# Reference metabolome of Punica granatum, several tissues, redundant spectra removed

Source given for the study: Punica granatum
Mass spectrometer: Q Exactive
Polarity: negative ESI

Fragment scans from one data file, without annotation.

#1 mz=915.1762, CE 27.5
large (over 30%): 285.0406 / 447.0932 | medium (5 to 30%): 286.0440 / 457.1720 | small (up to 5%): 133.0295 / 151.0038 / 175.0401 / 268.0375 / 269.0458 / 431.0987 / 448.0981

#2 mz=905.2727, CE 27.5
large (over 30%): 285.0407 / 457.1718 | medium (5 to 30%): 123.0089 / 125.0246 / 151.0038 / 169.0144 / 447.0934 / 458.1749 | small (up to 5%): 107.0139 / 139.0040 / 140.0115 / 168.0066

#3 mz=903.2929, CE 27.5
large (over 30%): 285.0406 / 417.0828 / 485.2034 | medium (5 to 30%): 151.0037 / 286.0441 | small (up to 5%): 96.9602 / 123.0088 / 125.0245 / 133.0296 / 169.0141 / 175.0399 / 300.9986 / 418.0876 / 486.2060

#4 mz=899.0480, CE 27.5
large (over 30%): 96.9602 | small (up to 5%): 79.9575 / 300.9986 / 783.0679

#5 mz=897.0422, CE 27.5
large (over 30%): 300.9992 | medium (5 to 30%): 96.9603 / 217.0141 / 229.0142 / 245.0092 / 247.0246 / 257.0099 / 273.0045 / 275.0202 / 298.9837 / 299.9908 / 302.0027 / 479.0468 | small (up to 5%): 145.0300 / 173.0241 / 189.0196 / 201.0197 / 203.0352 / 270.9890 / 316.9943 / 461.0341 / 781.0552

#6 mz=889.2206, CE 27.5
large (over 30%): 285.0407 / 417.0827 | medium (5 to 30%): 286.0441 / 418.0863 | small (up to 5%): 133.0295 / 151.0038 / 175.0401

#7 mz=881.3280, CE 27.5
large (over 30%): 120.9967 / 300.9992 / 537.1981 | medium (5 to 30%): 123.0090 / 125.0246 / 151.0038 / 169.0144 / 302.0029 / 538.2014 | small (up to 5%): 71.0141 / 107.0139 / 139.0038 / 168.0068 / 185.0245 / 211.0248 / 229.0141 / 271.0461 / 283.9971

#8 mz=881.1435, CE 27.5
large (over 30%): 300.9992 | medium (5 to 30%): 120.9966 / 302.0028 / 537.1977 | small (up to 5%): 125.0246 / 169.0143 / 229.0147 / 283.9972 / 299.9918

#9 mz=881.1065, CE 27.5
large (over 30%): 299.9913 / 300.9986 / 433.0413 / 447.0571 | medium (5 to 30%): 434.0446 | small (up to 5%): 96.9601 / 302.0027 / 448.0620

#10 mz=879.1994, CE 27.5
large (over 30%): 285.0407 | medium (5 to 30%): 133.0295 / 286.0441 / 447.0925 | small (up to 5%): 151.0038 / 175.0400

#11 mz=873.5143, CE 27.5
large (over 30%): 61.9885 / 277.2169 / 341.2323 / 873.5174 | medium (5 to 30%): 80.9656 / 116.9283 / 227.2004 / 235.0830 / 351.0326 / 766.1796 / 832.1710

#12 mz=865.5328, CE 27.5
large (over 30%): 277.2174 / 309.2075 | medium (5 to 30%): 61.9883 / 80.9652 / 111.0818 / 197.1184 / 211.1342 / 235.0822 / 253.0930 / 278.2202 / 291.1971 | small (up to 5%): 71.0139 / 89.0246 / 101.0244 / 113.0246 / 208.1778 / 225.0075 / 263.2023 / 310.2108 / 472.1802 / 559.6396 / 794.4716

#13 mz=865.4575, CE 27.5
large (over 30%): 141.0172 | medium (5 to 30%): 96.9933 / 209.1183 / 277.2175 | small (up to 5%): 227.1293 / 231.1002 / 249.1104 / 291.1216 / 359.2208

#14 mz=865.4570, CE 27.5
large (over 30%): 141.0172 | medium (5 to 30%): 96.9933 / 209.1185 / 277.2178 | small (up to 5%): 227.1283 / 231.1004 / 235.0829 / 249.1109 / 291.1210 / 359.2189

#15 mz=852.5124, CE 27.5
large (over 30%): 61.9884

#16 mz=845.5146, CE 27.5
large (over 30%): 61.9884 | medium (5 to 30%): 782.5193

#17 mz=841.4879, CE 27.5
large (over 30%): 116.9287 / 117.9289 | medium (5 to 30%): 96.9602 / 99.9260 / 100.9261 / 112.9855 / 118.9269 / 118.9343 / 118.9691 / 293.2129 | small (up to 5%): 61.9883 / 66.9112 / 68.9956 / 78.9588 / 80.8738 / 80.8787 / 80.9651 / 118.9774 / 229.1457 / 277.2168

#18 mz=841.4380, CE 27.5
large (over 30%): 121.0297 / 191.0353 | medium (5 to 30%): 147.0453 | small (up to 5%): 122.0330 / 192.0386

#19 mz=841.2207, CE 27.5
large (over 30%): 300.9992 | medium (5 to 30%): 302.0027 / 539.1749 | small (up to 5%): 185.0245 / 229.0142 / 283.9969 / 299.9907

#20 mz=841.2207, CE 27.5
large (over 30%): 300.9992 | medium (5 to 30%): 302.0027 / 539.1749 | small (up to 5%): 185.0245 / 229.0142 / 283.9969 / 299.9907

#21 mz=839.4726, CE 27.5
large (over 30%): 112.9856 / 116.9287 / 291.1968 / 293.2124 | medium (5 to 30%): 59.0137 / 61.9883 / 68.9958 / 78.9592 / 96.9602 / 229.2185 / 253.0923 / 277.2169 / 279.2327 / 305.3139 / 404.0281 / 519.7923 / 527.2811 / 765.5298

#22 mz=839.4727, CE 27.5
large (over 30%): 61.9883 / 80.9654 / 116.9294 / 167.1746 / 341.7531

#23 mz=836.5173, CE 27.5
large (over 30%): 61.9884

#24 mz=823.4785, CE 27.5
large (over 30%): 61.9885 / 80.9653 / 277.2180 / 291.1959 | medium (5 to 30%): 164.9868 / 225.0056 / 248.8987 / 288.0450 / 384.1341 / 559.4645 / 685.3918 / 751.9426

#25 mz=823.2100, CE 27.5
large (over 30%): 300.9991 | medium (5 to 30%): 302.0027 | small (up to 5%): 185.0247 / 229.0139 / 283.9962 / 299.9910

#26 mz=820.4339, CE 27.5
large (over 30%): 61.9883

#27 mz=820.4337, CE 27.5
large (over 30%): 61.9883

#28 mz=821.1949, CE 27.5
large (over 30%): 300.9991 | medium (5 to 30%): 302.0023 | small (up to 5%): 87.0088 / 115.0041 / 175.0251 / 185.0247 / 229.0146 / 299.9919

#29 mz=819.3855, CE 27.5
large (over 30%): 96.9602 | medium (5 to 30%): 78.9591 | small (up to 5%): 79.9575

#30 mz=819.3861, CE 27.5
large (over 30%): 96.9602 | medium (5 to 30%): 78.9591 | small (up to 5%): 79.9574 / 80.9653
